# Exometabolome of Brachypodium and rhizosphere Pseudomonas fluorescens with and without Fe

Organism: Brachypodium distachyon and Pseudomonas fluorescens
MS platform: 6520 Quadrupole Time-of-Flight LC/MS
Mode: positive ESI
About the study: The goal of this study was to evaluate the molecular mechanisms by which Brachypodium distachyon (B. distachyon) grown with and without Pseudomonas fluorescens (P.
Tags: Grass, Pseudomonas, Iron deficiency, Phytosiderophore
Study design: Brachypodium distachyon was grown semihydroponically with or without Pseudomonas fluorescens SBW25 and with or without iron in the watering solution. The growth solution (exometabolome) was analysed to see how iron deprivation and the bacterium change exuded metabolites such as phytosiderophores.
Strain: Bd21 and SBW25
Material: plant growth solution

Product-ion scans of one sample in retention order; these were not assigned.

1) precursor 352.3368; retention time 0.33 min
Mass	111.1175	99.0618	91.0557	87.0627	77.0417	75.0418	75.0253	73.0469	69.0684	59.0305
I(rel)	12	30	35	19	25	18	24	22	21	100

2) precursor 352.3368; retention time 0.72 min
Mass	144.8868	95.0866	95.0146	85.0457	77.0405	73.0466	71.0299	61.0261	60.0302	59.0306
I(rel)	7	7	7	20	16	7	7	7	7	100

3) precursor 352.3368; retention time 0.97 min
Mass	99.0632	97.1006	91.0559	77.0412	77.0038	75.0247	73.0462	61.0091	59.0303	57.9653
I(rel)	9	10	9	23	9	9	41	9	100	9

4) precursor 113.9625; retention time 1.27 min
Mass	101.9705	98.0669	90.0446	78.9962	74.9305	72.9365	68.0508	57.9333	56.9633	55.0546
I(rel)	14	14	14	14	14	100	14	24	39	28

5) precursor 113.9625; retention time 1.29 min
Mass	97.0066	79.9483	61.0072	60.9845	57.9343	56.9638	56.9403	56.0563	55.9337	55.0543
I(rel)	35	18	18	19	28	51	31	19	100	33

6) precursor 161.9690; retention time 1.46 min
Mass	155.0039	150.9770	99.9777	98.9775	98.9389	80.9659	71.9494	58.9995	57.0057	56.9647
I(rel)	66	62	61	65	50	100	46	64	43	68

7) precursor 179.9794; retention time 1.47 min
Mass	179.9784	161.9225	118.0331	101.0254	100.9725	84.0101	83.0132	82.0135	60.9562	56.9640
I(rel)	8	7	19	8	8	10	15	100	14	37

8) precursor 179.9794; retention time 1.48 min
Mass	137.9944	118.0328	114.9563	100.9723	98.9767	82.9645	68.9813	60.9757	60.9569	56.9645
I(rel)	18	19	18	34	18	34	18	19	53	100

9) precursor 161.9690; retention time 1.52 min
Mass	155.0189	154.9779	114.9527	101.0093	100.9730	80.9668	57.0080	56.9974	56.9649
I(rel)	3	38	11	3	12	29	6	5	100

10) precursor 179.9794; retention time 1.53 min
Mass	176.9734	138.9613	138.9150	118.0326	100.0224	84.0089	83.0137	82.0126	81.9670	56.9635
I(rel)	25	24	24	24	51	48	35	24	24	100

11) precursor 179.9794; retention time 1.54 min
Mass	101.9727	100.0217	97.9440	96.9444	80.9674	78.9837	71.9507	60.9561	59.9593	56.9625
I(rel)	56	65	62	69	100	65	63	62	69	75

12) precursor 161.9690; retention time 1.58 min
Mass	150.9738	136.9788	118.9634	116.9866	115.9447	100.9505	98.9760	84.9592	82.9641	56.9630
I(rel)	34	22	90	36	35	35	34	100	35	33

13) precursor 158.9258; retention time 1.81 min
Mass	155.9189	132.9677	130.9299	118.9635	116.9301	95.9350	79.9408	68.9816	60.9584	56.9637
I(rel)	8	9	10	10	9	9	15	22	10	100

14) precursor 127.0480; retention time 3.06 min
Mass	59.9285	57.9662	57.9336	56.9614	56.0646	55.9356	55.0523	55.0365	54.0633	54.0325
I(rel)	12	6	84	16	4	28	4	31	4	100

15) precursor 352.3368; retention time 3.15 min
Mass	144.9573	136.8963	117.9567	95.0815	77.0407	75.0417	75.0277	73.0462	59.0312	56.9642
I(rel)	12	12	11	12	17	17	21	11	100	11

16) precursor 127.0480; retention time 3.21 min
Mass	88.9542	80.0191	77.0366	75.9259	71.0108	59.9279	55.9331	53.9369	53.0006	51.0204
I(rel)	58	58	60	59	51	49	100	62	58	28

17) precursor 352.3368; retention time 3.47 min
Mass	210.8467	146.0544	136.0739	119.0540	75.0425	74.0507	73.0461	67.0527	60.0314	59.0303
I(rel)	16	16	16	16	16	30	37	21	43	100

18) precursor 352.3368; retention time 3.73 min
Mass	192.8772	173.0115	136.0372	110.0700	93.0358	73.0469	61.0108	59.0629	59.0307	56.9623
I(rel)	6	6	6	7	6	13	12	6	100	7

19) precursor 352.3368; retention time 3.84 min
Mass	268.9756	254.8521	96.9932	79.0369	77.0409	73.0460	67.0540	61.0261	61.0112	59.0304
I(rel)	13	11	12	11	23	38	12	10	12	100

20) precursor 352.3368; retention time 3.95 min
Mass	99.0602	96.0437	93.0358	77.0410	76.0246	75.0252	73.0464	69.0695	61.0101	59.0308
I(rel)	10	10	11	18	11	11	11	20	20	100

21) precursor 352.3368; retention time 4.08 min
Mass	192.8530	150.0196	108.0134	93.0374	77.0418	75.0241	69.0337	61.0262	59.0475	59.0302
I(rel)	38	23	22	23	85	22	22	24	30	100

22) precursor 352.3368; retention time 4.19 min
Mass	221.1354	119.0873	105.0719	97.1035	93.0364	87.0611	75.0241	73.0462	61.0110	59.0309
I(rel)	14	26	13	13	26	41	31	97	22	100

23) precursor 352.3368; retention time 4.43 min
Mass	194.8512	94.0334	91.0555	77.0408	77.0047	73.0459	61.0259	61.0110	60.0293	59.0303
I(rel)	9	9	18	27	10	18	11	9	10	100

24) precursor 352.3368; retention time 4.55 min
Mass	295.0609	146.9465	144.9631	99.0606	96.9959	91.0564	77.0415	75.0238	61.0089	59.0305
I(rel)	16	15	16	72	15	42	23	51	15	100

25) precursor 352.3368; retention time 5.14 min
Mass	127.0440	97.0264	93.0348	91.0574	81.0679	77.0399	73.0465	60.0357	59.0305	56.0507
I(rel)	15	12	12	20	11	39	57	18	100	12

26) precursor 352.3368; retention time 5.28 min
Mass	180.1002	113.0780	101.0777	99.0597	97.0992	87.0601	75.0259	73.0466	61.0083	59.0309
I(rel)	21	40	22	22	22	27	44	29	37	100

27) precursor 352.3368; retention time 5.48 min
Mass	246.8216	124.1191	101.0614	99.0605	91.0564	87.0619	86.0942	75.0247	74.0454	59.0301
I(rel)	18	18	17	18	36	46	18	17	31	100

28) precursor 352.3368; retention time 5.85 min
Mass	323.7664	152.0357	151.0275	93.0359	91.0563	79.0367	77.0398	73.0459	59.0307	55.0533
I(rel)	12	12	10	13	12	14	17	36	100	39

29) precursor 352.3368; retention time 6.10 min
Mass	208.8502	99.0612	97.1017	93.0358	87.0576	85.0459	75.0271	73.0461	59.0453	59.0301
I(rel)	12	22	12	11	13	21	13	49	18	100

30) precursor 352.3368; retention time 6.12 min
Mass	263.2847	196.8722	193.0043	164.9066	77.0414	73.0461	69.0701	63.0072	59.0630	59.0303
I(rel)	8	8	10	8	51	42	21	11	6	100

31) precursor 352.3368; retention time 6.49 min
Mass	135.0689	105.0717	102.0123	77.0414	75.0247	73.0449	72.9347	61.0108	60.0314	59.0310
I(rel)	11	10	10	28	21	26	10	11	10	100

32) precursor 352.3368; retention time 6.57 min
Mass	247.1365	208.8464	144.0436	91.0575	79.0216	77.0046	75.0253	73.0466	69.0704	59.0304
I(rel)	14	11	28	14	11	15	16	15	14	100

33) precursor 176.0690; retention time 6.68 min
Mass	176.0662	162.0462	161.1084	161.0460	149.0202	133.0491	132.9021	106.9888	90.9464	65.0370
I(rel)	70	59	27	100	60	33	21	22	21	22

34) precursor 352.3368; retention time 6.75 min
Mass	127.0930	109.0636	99.0601	95.0172	87.0613	75.0257	73.0459	71.0830	60.0291	59.0300
I(rel)	30	16	16	16	48	63	100	16	20	55

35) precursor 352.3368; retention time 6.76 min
Mass	97.0297	87.0603	84.9580	77.0405	73.0461	70.0727	60.0349	59.0632	59.0527	59.0310
I(rel)	6	6	6	17	14	6	8	7	6	100

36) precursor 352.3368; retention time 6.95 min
Mass	290.7930	236.8284	144.0432	78.0393	75.0242	73.0459	71.0835	67.0549	59.0307	55.0551
I(rel)	8	8	8	8	8	37	8	16	100	8

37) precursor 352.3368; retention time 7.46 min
Mass	127.0927	101.0774	99.0616	91.0569	87.0617	75.0259	73.0471	61.0097	60.0314	59.0311
I(rel)	9	17	22	17	21	36	50	28	11	100

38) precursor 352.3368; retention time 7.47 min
Mass	112.0709	93.0357	91.0566	84.9602	84.0797	77.0406	75.0253	73.0455	61.0091	59.0306
I(rel)	8	13	9	9	9	8	15	12	20	100

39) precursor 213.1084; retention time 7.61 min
Mass	172.0995	170.0451	167.0205	153.0095	112.1075	110.0925	56.9635	56.9423	55.9327	55.0191
I(rel)	50	54	50	49	50	53	100	49	49	49

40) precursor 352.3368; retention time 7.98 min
Mass	312.3119	296.1330	129.1087	121.0989	97.0984	93.0363	75.0417	73.0456	71.0854	59.0303
I(rel)	32	21	31	20	45	22	20	80	40	100

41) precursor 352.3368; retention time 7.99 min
Mass	109.1001	91.0566	81.0672	80.0191	77.0403	73.0448	69.0678	60.0291	59.0307	56.9652
I(rel)	11	11	10	9	31	10	10	10	100	10

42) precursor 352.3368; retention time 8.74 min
Mass	292.8552	267.8278	193.1615	182.9956	75.0416	75.0252	74.0446	73.0459	61.0089	59.0308
I(rel)	10	10	10	10	11	23	10	100	10	83

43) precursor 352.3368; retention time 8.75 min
Mass	200.1073	109.0673	93.0363	85.0448	80.9998	77.0416	75.0251	73.0451	61.0099	59.0304
I(rel)	7	8	16	8	14	31	7	11	15	100

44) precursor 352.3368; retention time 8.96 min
Mass	127.0933	99.0598	97.1029	93.0359	91.0575	87.0607	75.0253	73.0454	59.0304	57.0705
I(rel)	29	23	20	18	19	70	75	49	100	23

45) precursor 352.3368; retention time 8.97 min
Mass	77.0403	76.0242	73.0630	73.0460	69.0713	61.0270	61.0110	59.0770	59.0311	56.9646
I(rel)	21	8	11	27	8	8	8	9	100	8

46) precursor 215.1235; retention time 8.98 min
Mass	215.1233	187.9307	154.9057	143.0820	136.8963	113.9622	112.9211	101.0091	70.9413	57.0710
I(rel)	100	43	48	42	36	42	42	42	47	43

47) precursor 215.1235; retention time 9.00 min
Mass	208.8050	198.9267	190.8178	179.0822	138.8954	130.9646	130.9316	82.9344	72.9355	56.9634
I(rel)	9	14	11	9	58	5	57	31	14	100

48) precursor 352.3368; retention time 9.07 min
Mass	219.8293	95.0539	93.0362	91.0576	79.0217	77.0420	73.0448	62.9881	59.0309	55.0552
I(rel)	13	15	14	14	13	51	43	13	100	18

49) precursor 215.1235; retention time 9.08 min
Mass	215.1208	202.0958	198.9133	159.0661	153.0124	136.8961	135.1150	130.9209	99.0406	73.0459
I(rel)	46	45	49	46	46	100	52	58	47	46

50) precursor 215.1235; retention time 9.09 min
Mass	136.8934	130.0770	128.0604	111.9659	99.0459	85.0562	84.1187	84.0821	56.9420	55.9332
I(rel)	82	81	79	37	89	40	11	80	100	82

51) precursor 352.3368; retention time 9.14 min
Mass	176.9021	140.9129	99.0603	95.0836	93.0359	83.0837	77.0407	73.0467	60.0349	59.0307
I(rel)	10	11	10	10	20	19	18	28	18	100

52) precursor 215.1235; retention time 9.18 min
Mass	158.1985	154.9037	151.9738	136.8946	128.0629	95.0055	84.9575	72.9367	68.9411	60.9862
I(rel)	13	59	9	100	65	44	57	66	66	65

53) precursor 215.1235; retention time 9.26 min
Mass	215.1228	197.0402	192.8784	188.9219	169.8649	145.9830	140.9148	136.8973	91.0522	55.9329
I(rel)	100	21	21	19	21	20	22	22	20	21

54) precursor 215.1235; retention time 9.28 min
Mass	138.8958	131.0469	90.9452	84.9607	75.0887	74.9513	70.9562	60.9850	56.9634	55.0530
I(rel)	27	31	34	32	23	31	33	31	100	34

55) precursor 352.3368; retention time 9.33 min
Mass	194.8558	93.0377	91.0564	73.0467	72.0901	69.0705	61.0266	61.0091	59.0303	57.0692
I(rel)	12	12	13	21	12	24	14	12	100	20

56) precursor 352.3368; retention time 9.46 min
Mass	234.8630	111.0781	100.0655	98.9724	91.0566	77.0418	74.0481	73.0459	69.0681	59.0307
I(rel)	14	13	14	10	15	14	9	38	12	100

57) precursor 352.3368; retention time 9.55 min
Mass	329.8175	233.8344	141.0657	121.0331	93.0360	79.0209	75.0266	73.0453	60.0331	59.0306
I(rel)	8	8	9	8	24	8	8	8	21	100

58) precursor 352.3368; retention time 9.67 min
Mass	244.9777	194.8838	97.0462	80.9466	79.0531	77.0426	73.0475	69.0712	67.0555	59.0307
I(rel)	21	21	23	21	21	30	23	22	21	100

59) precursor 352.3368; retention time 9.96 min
Mass	310.8890	87.0618	77.0412	73.0463	71.0314	69.0681	61.0275	60.0306	59.0305	55.0523
I(rel)	13	14	25	49	12	12	18	13	100	17

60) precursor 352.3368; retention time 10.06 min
Mass	112.1187	99.0600	87.0639	84.0880	84.0410	77.0410	75.0236	73.0456	60.0291	59.0310
I(rel)	14	20	14	16	15	40	18	97	14	100

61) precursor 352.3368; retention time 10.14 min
Mass	113.0777	99.0617	97.1016	91.0548	87.0625	75.0422	75.0258	73.0462	60.0342	59.0308
I(rel)	11	24	12	10	26	13	16	28	15	100

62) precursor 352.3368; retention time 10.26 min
Mass	125.0509	109.0684	93.0370	88.0649	77.0422	73.0457	71.0298	61.0106	59.0307	55.9350
I(rel)	7	14	13	7	20	19	7	7	100	7

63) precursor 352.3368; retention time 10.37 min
Mass	206.0540	91.0541	75.0268	73.0459	72.9789	67.0552	61.0106	60.0843	60.0356	59.0307
I(rel)	11	12	15	43	15	15	15	10	16	100

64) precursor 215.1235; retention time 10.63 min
Mass	215.1206	174.8519	154.9745	154.9072	139.0856	139.0361	124.9646	99.0813	93.0710	81.0680
I(rel)	59	58	62	67	59	59	100	59	59	59

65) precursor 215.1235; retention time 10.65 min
Mass	154.9036	138.8971	137.1245	122.9759	120.9695	110.8586	64.9681	56.9642	55.0532	53.0364
I(rel)	51	51	10	49	50	27	49	92	100	49

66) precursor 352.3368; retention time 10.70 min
Mass	151.0735	77.0410	77.0203	75.0251	73.0460	72.0886	61.0094	60.0294	59.0312	55.0559
I(rel)	11	24	12	25	37	13	13	11	100	21

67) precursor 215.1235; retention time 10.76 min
Mass	177.8199	123.1305	112.9221	95.0822	89.9605	89.0378	83.0048	79.0547	72.9371	70.9780
I(rel)	22	43	100	91	94	98	91	93	100	37

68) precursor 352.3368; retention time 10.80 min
Mass	320.1375	311.3074	157.1365	129.1081	111.1139	99.0618	97.0992	75.0250	73.0469	59.0301
I(rel)	14	14	14	15	29	33	14	28	39	100

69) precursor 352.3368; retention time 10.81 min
Mass	308.8485	276.8163	219.2702	105.0699	77.0416	75.0248	74.0486	67.0558	59.0629	59.0311
I(rel)	7	8	9	10	31	20	10	10	8	100

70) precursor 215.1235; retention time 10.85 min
Mass	197.9225	172.9155	170.0521	130.9587	128.9839	123.1209	109.1025	107.9046	72.9588	54.0298
I(rel)	59	100	36	95	100	24	95	22	100	40

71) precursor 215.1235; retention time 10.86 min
Mass	212.9527	152.9013	138.8939	136.8980	135.9556	133.8788	121.9109	97.0048	72.9360	70.0627
I(rel)	58	50	23	100	57	15	58	56	56	57

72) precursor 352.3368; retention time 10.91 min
Mass	175.9890	149.0924	139.0055	99.0615	97.1017	77.0434	75.0247	74.0449	73.0460	59.0303
I(rel)	6	13	11	9	13	13	14	9	31	100

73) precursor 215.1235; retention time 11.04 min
Mass	174.9035	158.9272	153.1001	139.0079	138.8952	136.8963	122.9492	115.0722	111.0802	55.9334
I(rel)	94	95	58	90	68	64	87	100	95	94

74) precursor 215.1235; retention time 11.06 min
Mass	211.1209	177.0645	145.0199	139.1153	133.0061	132.9012	128.1463	128.0593	91.0510	60.9565
I(rel)	24	93	91	24	55	75	21	65	100	94

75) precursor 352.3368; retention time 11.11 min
Mass	220.8543	112.0848	93.0363	91.0566	77.0395	75.0258	73.0456	67.0540	60.0349	59.0303
I(rel)	8	8	13	8	31	17	8	8	8	100

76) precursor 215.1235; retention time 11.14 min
Mass	196.8910	192.9362	184.1043	182.9039	144.0923	138.8943	130.9571	117.0092	114.9271	78.9976
I(rel)	57	27	89	91	91	100	94	68	93	96

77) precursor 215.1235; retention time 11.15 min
Mass	172.0878	154.9066	148.9551	136.8956	102.9659	100.9116	84.9574	72.9348	59.0073	56.9650
I(rel)	100	89	92	89	66	68	90	53	94	90

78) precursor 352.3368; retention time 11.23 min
Mass	257.8434	103.0118	93.0364	77.0415	75.0250	73.0478	62.9881	61.0255	60.0311	59.0306
I(rel)	6	7	8	8	6	13	6	6	12	100

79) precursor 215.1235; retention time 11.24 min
Mass	215.1233	200.9127	180.9156	171.0174	154.9057	153.0094	136.8969	114.9440	97.9900	84.9594
I(rel)	83	23	6	37	41	25	100	23	40	40

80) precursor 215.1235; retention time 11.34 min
Mass	203.9355	177.0312	157.0599	154.9062	150.9874	125.0178	105.0683	84.9729	84.9569	71.9506
I(rel)	80	100	67	93	94	94	97	95	69	95

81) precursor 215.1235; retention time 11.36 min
Mass	198.9300	193.8496	136.8952	129.0658	91.0524	84.9568	78.9847	72.9368	70.9585	55.9325
I(rel)	27	13	100	29	30	18	28	29	51	15

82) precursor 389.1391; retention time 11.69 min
Mass	389.1379	373.1447	330.9151	330.0836	329.1189	327.1394	265.9514	167.0330	165.9676	149.0232
I(rel)	100	9	10	10	13	25	11	10	9	28

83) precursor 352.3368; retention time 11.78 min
Mass	277.8537	251.0315	97.0450	91.0575	79.0213	77.0430	74.0440	73.0444	69.0711	59.0310
I(rel)	20	21	20	40	20	22	20	39	39	100

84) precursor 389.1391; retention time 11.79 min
Mass	389.1378	370.8092	329.1106	327.1339	294.7986	282.8109	275.9725	185.0417	149.0229	71.0862
I(rel)	100	12	11	21	14	12	12	12	34	23

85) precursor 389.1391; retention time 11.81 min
Mass	309.3218	282.9223	213.9651	211.1524	163.0297	160.9898	159.0080	149.0233	121.0247	58.9590
I(rel)	38	51	49	40	23	51	50	100	29	32

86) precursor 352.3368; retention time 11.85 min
Mass	317.7974	210.8271	127.0928	97.0993	87.0616	86.0315	85.0450	75.0270	73.0459	59.0303
I(rel)	14	14	17	15	23	14	24	50	100	47

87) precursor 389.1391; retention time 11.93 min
Mass	359.3199	229.0631	201.0046	192.8504	169.0417	156.8918	149.0239	144.8866	127.0383	67.0509
I(rel)	21	19	27	15	27	27	100	20	27	28

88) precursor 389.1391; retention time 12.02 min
Mass	389.1405	374.7221	327.1403	308.8214	294.8849	288.8161	277.1011	149.0230	136.0703	57.0691
I(rel)	100	10	27	11	9	10	10	25	10	20

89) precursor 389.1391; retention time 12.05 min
Mass	264.9798	258.8932	210.8624	169.0038	139.9040	113.1235	104.9914	98.0556	93.0678	56.9617
I(rel)	40	56	100	81	64	40	88	69	89	64

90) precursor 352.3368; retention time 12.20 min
Mass	326.8585	95.0148	79.0212	77.0408	77.0060	74.0449	73.0449	61.0082	60.0314	59.0306
I(rel)	12	11	11	11	10	8	11	9	26	100

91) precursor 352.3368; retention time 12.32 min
Mass	209.1943	127.9913	99.0605	81.0714	78.0422	77.0411	73.0457	69.0697	60.0334	59.0300
I(rel)	8	8	9	9	8	16	17	8	8	100

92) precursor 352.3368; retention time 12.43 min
Mass	114.9525	99.0604	97.0448	93.0352	84.9590	82.0715	77.0400	73.0464	62.9878	59.0304
I(rel)	21	23	22	23	24	22	24	57	22	100

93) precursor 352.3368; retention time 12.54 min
Mass	266.8961	120.0788	98.9823	79.0201	77.0407	73.0462	69.0696	61.0081	59.0302	55.0558
I(rel)	9	8	9	28	10	25	9	9	100	9

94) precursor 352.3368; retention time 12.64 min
Mass	329.3206	111.1163	97.0993	87.0624	85.0472	77.0409	75.0246	73.0479	59.0305	57.0682
I(rel)	8	24	13	16	9	16	25	16	100	8

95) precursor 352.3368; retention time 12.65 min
Mass	270.3196	172.0360	110.9549	97.0452	85.0471	77.0404	73.0456	69.0693	60.0316	59.0301
I(rel)	19	19	19	19	19	41	38	48	19	100

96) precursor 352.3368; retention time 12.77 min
Mass	111.0457	109.0660	95.0127	93.0355	91.0551	77.0436	73.0463	60.0342	59.0298	57.0711
I(rel)	18	11	14	33	17	17	16	16	100	16

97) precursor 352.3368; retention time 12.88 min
Mass	311.3127	131.0333	99.0637	93.0369	77.0400	75.0247	73.0460	61.0092	59.0305	57.0679
I(rel)	21	15	25	36	30	23	51	16	100	24

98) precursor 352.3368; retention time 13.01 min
Mass	274.8433	111.0463	109.0670	99.0598	77.0421	75.0256	73.0461	59.0302	57.0154	56.9657
I(rel)	10	9	10	9	9	21	31	100	9	10

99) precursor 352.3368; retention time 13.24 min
Mass	113.0630	88.0767	86.0497	83.0880	80.9992	77.0404	73.0465	69.0681	60.0332	59.0303
I(rel)	7	7	7	13	7	21	38	19	14	100

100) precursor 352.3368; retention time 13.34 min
Mass	294.1705	194.8558	192.8579	127.0912	119.0885	93.0329	87.0604	77.0412	73.0457	59.0304
I(rel)	12	12	12	18	12	12	44	14	62	100

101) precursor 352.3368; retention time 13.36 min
Mass	295.1487	244.8266	75.0427	74.0444	73.0455	61.0267	61.0090	60.0336	59.0300	56.9640
I(rel)	12	11	12	12	30	10	16	33	100	11

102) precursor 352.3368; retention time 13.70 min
Mass	194.8730	93.0368	91.0572	87.0621	84.9589	79.0201	77.0415	73.0450	61.0281	59.0305
I(rel)	8	16	9	8	8	8	24	16	8	100

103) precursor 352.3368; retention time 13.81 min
Mass	311.3089	262.9356	147.1187	127.0925	93.0374	87.0627	75.0249	73.0458	62.0089	59.0304
I(rel)	18	9	8	13	16	25	17	30	9	100

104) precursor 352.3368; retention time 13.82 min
Mass	220.8994	99.0611	97.0479	94.0347	91.0578	77.0426	69.0691	61.0097	60.0338	59.0303
I(rel)	5	5	5	5	10	16	5	5	5	100

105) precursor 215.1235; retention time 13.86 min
Mass	215.1214	212.9331	205.0734	198.9277	196.9992	188.0792	150.9138	130.9349	93.0172	84.9590
I(rel)	90	96	94	99	100	96	89	90	89	96

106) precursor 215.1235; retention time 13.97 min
Mass	215.1215	187.0706	162.0889	144.0322	140.9128	136.8944	130.0878	105.0449	90.9449	84.9596
I(rel)	100	50	52	52	52	60	51	14	26	52

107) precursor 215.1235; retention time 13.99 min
Mass	158.9696	154.0751	140.0873	136.8954	129.0650	104.0645	88.9626	82.9473	70.9570	56.9649
I(rel)	49	54	18	70	24	49	50	18	54	100

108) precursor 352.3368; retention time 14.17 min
Mass	274.8346	83.0865	81.0688	77.0418	75.0248	73.0467	61.0261	60.0312	59.0309	55.0566
I(rel)	11	13	13	26	14	13	15	13	100	13

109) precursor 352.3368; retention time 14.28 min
Mass	212.8746	162.9117	98.0459	93.0361	85.0452	77.0431	73.0456	61.0096	60.0313	59.0314
I(rel)	14	15	15	66	15	42	49	25	27	100

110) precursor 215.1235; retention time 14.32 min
Mass	215.1236	186.9435	140.9149	133.9219	130.9310	119.0462	67.0521	56.9637	55.0549	55.0165
I(rel)	56	59	100	59	59	64	59	56	64	60

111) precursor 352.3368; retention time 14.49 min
Mass	181.0814	127.0884	99.0621	87.0617	85.0463	77.0029	75.0257	73.0463	59.0304	57.0687
I(rel)	8	16	23	16	11	8	10	46	100	14

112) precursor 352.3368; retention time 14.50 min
Mass	197.8871	181.9036	149.9942	99.0618	77.0411	73.0471	69.0709	67.0535	61.0095	59.0308
I(rel)	9	8	8	9	9	17	17	15	18	100

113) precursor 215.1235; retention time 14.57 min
Mass	198.8266	178.9068	160.9255	159.1126	150.9121	141.0376	136.8966	130.9594	117.0089	111.0373
I(rel)	94	95	94	99	97	95	100	94	93	97

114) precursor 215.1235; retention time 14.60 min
Mass	137.9051	136.8946	97.0074	92.0465	72.9360	71.9525	70.9565	67.9335	60.9871	51.9390
I(rel)	51	50	55	55	100	51	96	51	51	51

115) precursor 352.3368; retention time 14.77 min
Mass	262.0331	99.0604	95.0539	85.0431	78.0396	77.0401	77.0031	73.0465	63.0089	59.0305
I(rel)	8	7	8	7	8	20	8	12	8	100

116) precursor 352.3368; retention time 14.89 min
Mass	266.8284	163.0160	91.0559	85.0632	73.0457	69.0706	67.0559	59.0304	57.0152	55.0006
I(rel)	8	8	8	8	25	15	8	100	8	8

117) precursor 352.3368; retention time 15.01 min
Mass	138.9629	80.9986	79.0198	78.0411	77.0398	73.0473	61.0262	59.0309	57.0689	55.0524
I(rel)	10	10	10	10	21	11	13	100	17	16

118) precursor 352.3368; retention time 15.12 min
Mass	136.8982	99.0612	77.0421	73.0452	69.0691	61.0264	61.0093	59.0304	57.0709	53.9366
I(rel)	9	9	38	9	9	20	9	100	26	9
